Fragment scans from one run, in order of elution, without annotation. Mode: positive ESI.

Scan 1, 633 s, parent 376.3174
mz | Int.
135.940 | 10
157.011 | 10
165.981 | 10
184.042 | 16
204.902 | 13
209.134 | 11
214.872 | 11
232.095 | 11
251.125 | 12
251.902 | 10
275.931 | 10
307.190 | 12
315.205 | 13
331.229 | 13
340.802 | 10
353.236 | 10
365.120 | 13
376.319 | 100

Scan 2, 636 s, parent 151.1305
mz | Int.
106.073 | 2
118.065 | 2
120.079 | 6
134.097 | 30
135.105 | 100
136.107 | 16
137.112 | 2
151.131 | 20

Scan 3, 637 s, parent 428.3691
mz | Int.
166.993 | 17
167.037 | 15
172.119 | 15
198.997 | 15
201.035 | 14
246.104 | 17
268.203 | 15
311.294 | 42
326.926 | 16
366.186 | 14
370.881 | 15
378.211 | 15
386.042 | 17
388.203 | 16
412.147 | 15
413.304 | 21
426.813 | 17
428.373 | 100

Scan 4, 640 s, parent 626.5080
mz | Int.
321.239 | 2
322.271 | 23
323.275 | 24
324.277 | 20
325.210 | 13
326.217 | 6
327.228 | 100
328.231 | 19
329.241 | 4
414.980 | 3
540.999 | 2
623.033 | 8
624.035 | 4

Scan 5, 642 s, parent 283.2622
mz | Int.
95.087 | 6
139.112 | 7
167.920 | 7
181.097 | 5
184.126 | 7
187.165 | 3
213.125 | 5
242.255 | 4
247.252 | 3
281.209 | 6
283.262 | 100

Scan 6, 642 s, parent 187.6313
mz | Int.
97.991 | 95
106.902 | 39
109.105 | 64
116.975 | 28
117.952 | 39
123.013 | 42
129.974 | 38
134.094 | 44
145.925 | 100
148.111 | 65
149.121 | 36
163.115 | 38
167.091 | 43
170.120 | 43
178.193 | 35
178.855 | 22
178.921 | 43
179.204 | 63

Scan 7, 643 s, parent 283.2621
mz | Int.
98.061 | 5
149.140 | 8
175.108 | 5
183.004 | 6
185.904 | 4
193.035 | 5
213.084 | 4
219.264 | 3
255.214 | 4
264.158 | 5
271.201 | 5
281.196 | 7
283.263 | 100

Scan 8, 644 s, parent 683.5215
mz | Int.
309.232 | 7
322.270 | 16
326.237 | 19
338.236 | 100
339.240 | 25
344.244 | 10
356.248 | 82
357.257 | 14
374.250 | 10
384.241 | 53
385.242 | 27
386.247 | 18
402.251 | 12
487.862 | 8
637.517 | 30
638.519 | 16
681.425 | 7
683.523 | 92

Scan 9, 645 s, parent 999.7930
mz | Int.
262.920 | 9
338.233 | 18
377.051 | 9
400.228 | 10
401.232 | 99
402.238 | 21
403.227 | 10
404.924 | 9
405.216 | 10
419.241 | 33
422.237 | 9
511.812 | 10
638.505 | 11
700.000 | 9
700.437 | 14
700.511 | 100
701.515 | 56
702.510 | 10

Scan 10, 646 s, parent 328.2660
mz | Int.
109.100 | 39
140.000 | 36
159.079 | 36
189.174 | 38
195.125 | 45
200.023 | 33
262.008 | 32
271.177 | 49
285.281 | 76
286.310 | 100
300.291 | 35
312.297 | 45
319.758 | 44
320.278 | 39
324.322 | 30
326.213 | 44
326.275 | 30
328.269 | 30

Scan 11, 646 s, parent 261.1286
mz | Int.
127.003 | 10
136.114 | 10
144.886 | 13
148.053 | 18
148.075 | 13
175.992 | 11
189.950 | 12
193.004 | 15
199.140 | 10
200.113 | 15
202.080 | 12
222.105 | 11
223.186 | 12
231.104 | 13
239.884 | 13
241.184 | 13
244.916 | 15
261.130 | 100

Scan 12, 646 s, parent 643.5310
mz | Int.
147.084 | 28
172.113 | 25
210.998 | 29
308.220 | 25
311.998 | 34
322.270 | 83
341.212 | 44
342.208 | 36
343.221 | 100
345.111 | 42
345.240 | 35
348.281 | 46
355.345 | 26
387.165 | 27
391.189 | 26
456.190 | 24
463.714 | 24
623.515 | 30

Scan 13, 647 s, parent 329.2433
mz | Int.
137.028 | 12
143.998 | 10
157.146 | 13
173.031 | 10
180.840 | 9
181.875 | 14
200.116 | 14
222.901 | 13
249.894 | 11
269.156 | 10
286.304 | 36
287.288 | 14
287.322 | 10
300.905 | 14
307.214 | 12
309.251 | 11
327.228 | 100
329.242 | 60

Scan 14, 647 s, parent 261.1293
mz | Int.
128.068 | 7
177.041 | 8
189.131 | 8
198.004 | 13
202.046 | 8
203.140 | 11
204.145 | 8
215.973 | 6
218.934 | 9
220.932 | 9
222.182 | 9
224.136 | 9
231.080 | 8
231.138 | 7
234.121 | 10
259.248 | 9
259.281 | 9
261.129 | 100

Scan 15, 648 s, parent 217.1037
mz | Int.
134.023 | 14
136.040 | 9
140.920 | 10
142.014 | 10
145.102 | 13
153.979 | 10
160.096 | 14
162.906 | 12
192.996 | 11
196.166 | 6
201.128 | 7
204.128 | 12
217.105 | 100

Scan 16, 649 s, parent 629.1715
mz | Int.
237.996 | 6
322.271 | 38
323.274 | 11
324.208 | 8
326.221 | 6
327.227 | 48
328.229 | 20
329.245 | 100
330.247 | 44
376.332 | 7
424.202 | 8
499.981 | 7
529.851 | 6
537.635 | 6
554.137 | 8
556.142 | 9
576.996 | 8
629.172 | 14

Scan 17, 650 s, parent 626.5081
mz | Int.
256.015 | 11
322.271 | 42
323.276 | 23
325.212 | 16
325.775 | 9
326.218 | 10
327.228 | 78
328.237 | 13
329.245 | 100
376.319 | 14
477.992 | 16
552.156 | 13
558.023 | 10
559.027 | 14
622.016 | 9
623.032 | 87
623.323 | 10
624.032 | 26

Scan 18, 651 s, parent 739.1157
mz | Int.
116.053 | 33
172.115 | 95
173.117 | 12
174.117 | 8
361.081 | 8
376.314 | 9
401.020 | 71
402.021 | 37
402.121 | 8
403.019 | 42
404.017 | 11
419.042 | 30
421.033 | 9
427.315 | 7
439.287 | 8
619.292 | 8
685.631 | 8
739.114 | 100

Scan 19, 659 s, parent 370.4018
mz | Int.
175.032 | 15
200.200 | 14
202.216 | 25
203.145 | 14
203.222 | 17
212.917 | 16
230.250 | 16
237.091 | 17
243.899 | 15
278.887 | 16
305.897 | 14
327.226 | 36
328.227 | 14
329.241 | 20
347.982 | 14
348.996 | 21
368.400 | 22
370.405 | 100

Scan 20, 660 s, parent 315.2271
mz | Int.
109.105 | 10
115.075 | 13
125.092 | 9
135.004 | 11
163.150 | 10
176.935 | 9
189.947 | 9
226.951 | 9
229.112 | 12
231.901 | 9
240.165 | 13
265.255 | 10
269.300 | 10
273.174 | 11
283.288 | 12
286.224 | 10
293.901 | 9
315.227 | 100

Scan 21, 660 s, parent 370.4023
mz | Int.
116.998 | 13
155.087 | 10
179.929 | 12
213.090 | 11
275.171 | 11
288.978 | 11
291.962 | 12
302.291 | 10
322.154 | 13
327.227 | 42
329.239 | 19
333.941 | 13
338.002 | 19
346.080 | 11
346.784 | 12
362.213 | 11
368.379 | 14
370.404 | 100

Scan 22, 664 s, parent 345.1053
mz | Int.
134.969 | 2
156.138 | 21
157.140 | 4
163.070 | 2
173.126 | 2
175.087 | 2
176.901 | 2
212.997 | 2
214.942 | 2
265.071 | 2
281.259 | 2
285.228 | 2
286.301 | 2
310.232 | 2
339.154 | 2
343.209 | 2
343.238 | 2
345.106 | 100

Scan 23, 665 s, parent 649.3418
mz | Int.
100.074 | 5
156.139 | 18
157.136 | 5
168.078 | 5
258.982 | 5
279.080 | 5
285.231 | 6
324.183 | 6
325.211 | 6
327.231 | 14
329.243 | 22
331.230 | 5
345.105 | 100
346.106 | 29
347.100 | 13
348.107 | 8
348.308 | 4
560.786 | 4

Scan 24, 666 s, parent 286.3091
mz | Int.
106.068 | 4
124.119 | 4
143.085 | 12
161.140 | 5
165.986 | 6
183.114 | 4
198.142 | 4
202.126 | 5
211.154 | 6
226.130 | 5
257.230 | 6
260.901 | 5
263.007 | 5
269.232 | 7
270.231 | 6
283.912 | 5
284.204 | 4
286.310 | 100

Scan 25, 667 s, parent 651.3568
mz | Int.
156.138 | 17
167.001 | 6
327.231 | 10
328.237 | 6
329.241 | 21
330.246 | 13
330.965 | 9
345.106 | 100
346.105 | 20
347.100 | 11
348.104 | 10
493.178 | 6
551.914 | 6
554.330 | 6
558.908 | 7
585.797 | 7
630.181 | 6
632.831 | 8

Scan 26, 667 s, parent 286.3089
mz | Int.
107.082 | 14
119.083 | 11
120.093 | 11
135.117 | 10
141.071 | 11
145.102 | 11
159.116 | 12
173.131 | 12
185.130 | 16
199.147 | 17
212.939 | 10
217.192 | 11
219.904 | 12
223.945 | 11
228.026 | 11
269.228 | 19
271.240 | 18
286.310 | 100

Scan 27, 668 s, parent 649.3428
mz | Int.
156.137 | 28
212.234 | 9
296.294 | 8
327.227 | 36
329.245 | 27
330.245 | 11
345.104 | 100
346.104 | 23
347.103 | 23
347.189 | 8
424.973 | 8
428.892 | 9
458.744 | 8
474.842 | 8
478.100 | 8
556.182 | 9
583.738 | 9
604.063 | 8

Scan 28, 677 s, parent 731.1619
mz | Int.
100.076 | 3
107.970 | 3
156.135 | 5
157.140 | 3
165.095 | 2
184.074 | 3
374.301 | 26
375.303 | 6
376.319 | 2
377.078 | 100
378.081 | 29
379.074 | 21
380.071 | 5
381.260 | 2
419.098 | 3
481.797 | 2
657.963 | 3
729.583 | 3

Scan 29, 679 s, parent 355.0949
mz | Int.
107.089 | 6
121.100 | 6
131.038 | 6
156.137 | 100
157.140 | 20
179.182 | 6
181.121 | 7
206.927 | 6
213.160 | 6
254.244 | 7
267.162 | 7
285.184 | 8
295.274 | 7
318.137 | 6
331.218 | 8
338.359 | 8
353.318 | 10
355.093 | 23

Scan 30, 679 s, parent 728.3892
mz | Int.
156.137 | 4
184.069 | 3
210.094 | 3
212.100 | 3
304.263 | 3
336.292 | 3
372.673 | 3
374.302 | 21
375.305 | 8
377.078 | 100
378.081 | 14
379.076 | 5
385.088 | 3
390.941 | 4
417.275 | 5
418.287 | 3
595.397 | 3
634.138 | 4

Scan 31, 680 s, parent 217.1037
mz | Int.
98.978 | 10
107.085 | 10
109.102 | 10
137.924 | 8
151.066 | 13
155.085 | 9
156.095 | 11
161.075 | 9
164.087 | 12
173.034 | 8
177.129 | 13
188.070 | 11
192.996 | 10
202.117 | 10
205.110 | 10
209.129 | 8
214.117 | 9
217.104 | 100

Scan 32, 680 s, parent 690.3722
mz | Int.
140.146 | 3
156.137 | 7
305.170 | 3
312.128 | 3
359.948 | 3
374.298 | 10
375.310 | 4
376.321 | 3
377.078 | 100
378.080 | 17
379.076 | 17
380.076 | 4
381.900 | 3
383.251 | 3
395.080 | 3
422.838 | 3
515.582 | 3
578.876 | 3

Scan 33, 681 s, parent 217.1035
mz | Int.
101.000 | 9
134.101 | 8
138.055 | 12
144.022 | 10
156.088 | 10
164.097 | 11
177.012 | 13
179.086 | 6
194.023 | 11
196.886 | 11
198.142 | 12
203.759 | 9
214.257 | 8
217.105 | 100

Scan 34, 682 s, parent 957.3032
mz | Int.
158.965 | 14
165.927 | 12
227.951 | 12
336.286 | 100
337.288 | 24
338.282 | 11
443.845 | 11
478.104 | 14
553.838 | 11
596.272 | 12
600.190 | 16
632.201 | 10
644.007 | 19
645.015 | 10
698.111 | 11
712.805 | 11
803.788 | 10
904.568 | 11

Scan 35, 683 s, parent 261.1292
mz | Int.
129.022 | 11
157.101 | 8
166.066 | 14
172.114 | 13
177.935 | 9
184.931 | 17
203.140 | 10
212.167 | 6
222.190 | 12
232.110 | 7
237.993 | 6
240.949 | 9
259.273 | 7
261.131 | 100

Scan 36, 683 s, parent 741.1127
mz | Int.
116.053 | 45
117.056 | 14
172.115 | 100
173.117 | 28
174.115 | 14
355.893 | 9
401.024 | 88
402.027 | 17
403.018 | 63
404.024 | 12
405.018 | 8
419.029 | 20
552.134 | 8
694.750 | 8
703.437 | 8
708.858 | 8
739.116 | 86
741.116 | 82

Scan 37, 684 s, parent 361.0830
mz | Int.
116.052 | 19
117.057 | 3
148.043 | 2
170.839 | 2
172.116 | 100
173.118 | 12
174.111 | 3
175.113 | 2
185.069 | 2
214.933 | 2
226.951 | 3
298.886 | 3
305.142 | 2
361.082 | 7

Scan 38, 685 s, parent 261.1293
mz | Int.
115.961 | 9
157.101 | 9
188.876 | 10
204.142 | 11
207.027 | 12
216.927 | 7
218.099 | 11
222.194 | 7
225.147 | 10
252.132 | 11
259.088 | 9
259.190 | 10
259.245 | 10
259.293 | 11
261.129 | 100

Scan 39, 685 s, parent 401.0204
mz | Int.
116.054 | 16
126.958 | 11
140.953 | 10
172.114 | 100
204.973 | 11
257.936 | 10
268.983 | 10
327.934 | 9
349.974 | 10
357.991 | 13
359.992 | 12
361.083 | 45
362.077 | 19
368.998 | 9
377.998 | 9
379.086 | 10
398.379 | 9
398.768 | 11

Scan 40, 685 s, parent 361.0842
mz | Int.
116.053 | 17
172.115 | 100
173.117 | 10
361.083 | 8

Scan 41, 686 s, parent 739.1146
mz | Int.
116.053 | 28
117.053 | 4
118.046 | 3
172.115 | 100
173.117 | 12
174.111 | 11
338.370 | 2
397.227 | 3
398.898 | 2
399.793 | 3
401.022 | 45
402.025 | 8
403.020 | 30
404.023 | 4
405.011 | 5
419.031 | 7
421.036 | 2
739.117 | 62

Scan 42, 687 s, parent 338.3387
mz | Int.
116.052 | 29
118.047 | 2
172.115 | 100
173.118 | 14
174.109 | 5

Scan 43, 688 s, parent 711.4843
mz | Int.
116.052 | 3
156.138 | 4
172.113 | 9
361.084 | 4
367.238 | 100
368.241 | 32
369.239 | 12
370.238 | 3
374.302 | 3
377.062 | 5
711.486 | 5

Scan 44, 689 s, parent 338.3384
mz | Int.
116.053 | 24
117.053 | 7
152.946 | 6
156.135 | 7
163.150 | 6
172.116 | 100
173.118 | 22
193.156 | 6
224.109 | 8
226.217 | 8
227.221 | 7
276.955 | 8
278.246 | 7
278.738 | 8
281.179 | 6
300.874 | 7
321.315 | 7
338.342 | 14

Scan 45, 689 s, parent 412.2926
mz | Int.
184.066 | 10
190.008 | 11
227.167 | 10
278.094 | 9
282.281 | 34
283.286 | 12
353.865 | 9
367.223 | 10
369.205 | 10
370.248 | 16
371.278 | 14
373.008 | 11
373.912 | 10
376.319 | 100
377.317 | 51
395.409 | 10
410.138 | 13
412.294 | 55

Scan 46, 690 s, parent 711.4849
mz | Int.
116.051 | 7
156.138 | 6
157.139 | 3
172.116 | 9
173.115 | 3
296.883 | 3
365.158 | 3
367.238 | 100
368.241 | 17
369.236 | 14
374.294 | 4
376.305 | 3
378.122 | 4
412.292 | 3
435.313 | 6
455.846 | 3
643.993 | 4
711.495 | 6

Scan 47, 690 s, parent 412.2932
mz | Int.
136.935 | 6
143.881 | 7
167.998 | 6
206.933 | 7
224.944 | 6
252.145 | 6
282.277 | 43
283.215 | 7
283.279 | 6
343.264 | 6
351.894 | 6
372.285 | 6
376.317 | 100
377.320 | 27
381.286 | 6
409.228 | 7
410.378 | 7
412.294 | 18

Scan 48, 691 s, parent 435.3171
mz | Int.
142.006 | 11
163.102 | 14
180.958 | 15
184.069 | 14
189.043 | 12
192.054 | 12
210.088 | 12
214.965 | 11
244.885 | 11
268.947 | 12
283.282 | 14
298.910 | 14
301.876 | 11
349.903 | 12
367.231 | 11
396.232 | 12
426.344 | 11
435.317 | 100

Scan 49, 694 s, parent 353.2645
mz | Int.
132.995 | 14
135.009 | 15
135.114 | 14
145.102 | 15
166.058 | 15
168.122 | 16
221.163 | 19
294.078 | 19
310.173 | 14
317.240 | 16
319.118 | 16
319.267 | 19
331.208 | 14
331.298 | 31
335.160 | 17
335.294 | 17
351.250 | 17
353.264 | 100

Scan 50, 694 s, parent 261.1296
mz | Int.
119.024 | 9
128.894 | 12
175.116 | 9
180.945 | 11
197.971 | 11
200.939 | 9
205.995 | 11
218.934 | 7
230.748 | 11
239.971 | 10
246.186 | 10
259.088 | 10
259.136 | 8
259.165 | 11
259.204 | 11
259.271 | 19
261.130 | 100

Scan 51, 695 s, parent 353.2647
mz | Int.
95.087 | 13
123.119 | 12
124.997 | 13
129.068 | 12
181.159 | 11
184.050 | 10
186.100 | 11
188.111 | 12
215.012 | 10
264.265 | 11
265.149 | 10
311.222 | 19
312.921 | 10
328.999 | 12
331.016 | 12
335.299 | 19
351.247 | 19
353.267 | 100

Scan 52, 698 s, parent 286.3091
mz | Int.
105.064 | 8
133.059 | 9
133.100 | 12
137.936 | 10
155.082 | 9
157.101 | 8
157.144 | 8
173.139 | 10
187.111 | 9
189.166 | 8
217.103 | 13
232.104 | 10
262.121 | 10
265.161 | 9
268.282 | 11
274.148 | 11
280.078 | 8
286.309 | 100

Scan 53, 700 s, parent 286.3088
mz | Int.
105.071 | 11
107.087 | 13
109.102 | 12
110.107 | 10
113.058 | 11
135.079 | 19
135.113 | 15
159.080 | 13
161.095 | 10
171.076 | 11
173.131 | 12
175.112 | 11
177.129 | 14
226.130 | 11
263.143 | 12
263.857 | 11
264.154 | 13
286.310 | 100

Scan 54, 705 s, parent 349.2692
mz | Int.
124.026 | 8
135.002 | 7
184.074 | 6
225.051 | 8
227.038 | 5
233.145 | 5
306.197 | 7
307.197 | 6
309.217 | 100
310.223 | 30
325.047 | 6
327.227 | 12
328.229 | 6
329.269 | 6
347.091 | 5
347.188 | 6
347.236 | 5
349.268 | 37

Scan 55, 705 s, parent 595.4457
mz | Int.
139.046 | 13
226.177 | 12
307.282 | 15
309.217 | 100
309.822 | 13
310.215 | 30
325.058 | 14
327.226 | 31
376.850 | 14
383.212 | 14
447.231 | 13
481.911 | 13
499.336 | 17
532.944 | 14
571.859 | 15
576.313 | 15
580.518 | 13
595.448 | 20

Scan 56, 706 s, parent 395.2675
mz | Int.
128.955 | 8
144.099 | 10
184.071 | 16
226.219 | 45
227.217 | 11
245.147 | 10
254.243 | 12
272.262 | 7
280.875 | 8
323.223 | 8
371.721 | 8
372.224 | 8
378.265 | 9
382.266 | 8
393.081 | 10
393.195 | 8
393.307 | 100
395.267 | 16

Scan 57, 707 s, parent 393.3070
mz | Int.
109.098 | 3
112.035 | 3
136.932 | 3
149.021 | 3
226.216 | 16
227.218 | 3
229.923 | 2
234.920 | 3
282.270 | 6
283.275 | 2
321.180 | 3
332.215 | 2
345.210 | 3
347.978 | 3
349.000 | 3
372.785 | 3
391.279 | 2
393.309 | 100

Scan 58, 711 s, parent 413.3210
mz | Int.
162.944 | 19
172.114 | 21
175.145 | 20
184.074 | 18
196.166 | 18
227.203 | 19
266.281 | 19
272.231 | 16
308.003 | 20
367.654 | 19
371.276 | 24
372.273 | 21
381.260 | 22
381.757 | 19
405.344 | 19
408.270 | 18
410.360 | 17
413.322 | 100

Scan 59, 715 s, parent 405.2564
mz | Int.
98.994 | 8
101.010 | 10
172.115 | 6
173.120 | 7
184.074 | 12
198.960 | 8
251.094 | 8
265.246 | 7
297.288 | 6
318.212 | 8
335.226 | 6
337.270 | 100
338.275 | 22
339.275 | 7
365.246 | 14
365.912 | 8
369.297 | 8
372.255 | 9

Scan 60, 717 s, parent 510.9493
mz | Int.
266.284 | 4
310.313 | 15
311.304 | 7
328.319 | 16
329.327 | 5
336.258 | 7
347.294 | 33
347.796 | 10
348.306 | 6
348.364 | 4
354.265 | 7
356.299 | 15
356.800 | 7
366.269 | 20
384.276 | 17
385.277 | 6
494.141 | 5
510.951 | 100

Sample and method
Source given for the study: mixed oral bacterial isolates
Mass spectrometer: maXis
Material: biofilm extract
Dataset: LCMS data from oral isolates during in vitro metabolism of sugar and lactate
